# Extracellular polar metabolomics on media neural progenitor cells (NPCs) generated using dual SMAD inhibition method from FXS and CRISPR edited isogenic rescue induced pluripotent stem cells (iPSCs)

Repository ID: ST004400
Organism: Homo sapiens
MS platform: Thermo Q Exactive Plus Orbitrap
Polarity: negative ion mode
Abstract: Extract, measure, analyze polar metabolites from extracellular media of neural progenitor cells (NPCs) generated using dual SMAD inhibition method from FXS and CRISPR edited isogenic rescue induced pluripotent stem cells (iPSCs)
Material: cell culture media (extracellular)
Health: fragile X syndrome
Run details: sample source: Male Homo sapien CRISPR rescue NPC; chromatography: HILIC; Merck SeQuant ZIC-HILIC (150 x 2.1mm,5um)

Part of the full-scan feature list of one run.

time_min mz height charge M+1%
8.47 172.051 9.9e4 - -
8.47 165.066 9.2e4 - -
8.47 213.078 8.5e4 - -
8.47 221.154 7.6e4 - -
8.47 238.084 6.5e4 - -
8.47 268.095 6.3e4 - -
8.48 254.067 5.1e5 - -
8.50 130.040 7.3e5 - -
8.50 212.056 5.8e5 - -
8.50 200.093 1.4e5 - -
8.50 181.061 9.3e4 - -
8.50 285.082 9.1e4 - -
8.50 382.989 9.0e4 1 12
8.50 163.049 7.5e4 - -
8.50 156.066 7.1e4 - -
8.50 265.083 2.4e5 - -
8.52 122.035 8.1e5 - -
8.52 120.056 7.3e5 - -
8.52 195.050 3.6e5 - -
8.52 119.024 3.2e5 - -
8.52 116.024 2.7e5 - -
8.52 138.066 2.0e5 - -
8.52 120.019 1.9e5 - -
8.52 123.019 1.7e5 - -
8.52 133.059 1.7e5 - -
8.52 166.061 1.6e5 - -
8.52 119.060 1.5e5 - -
8.52 134.071 1.5e5 - -
8.52 161.082 1.4e5 - -
8.52 165.077 1.4e5 - -
8.52 204.088 1.2e5 - -
8.52 164.082 1.2e5 - -
8.52 199.061 1.2e5 - -
8.52 178.061 1.2e5 - -
8.52 158.071 1.2e5 - -
8.52 177.040 1.0e5 - -
8.52 138.030 1.0e5 - -
8.52 155.045 9.9e4 - -
8.52 135.066 9.7e4 - -
8.52 199.072 9.3e4 - -
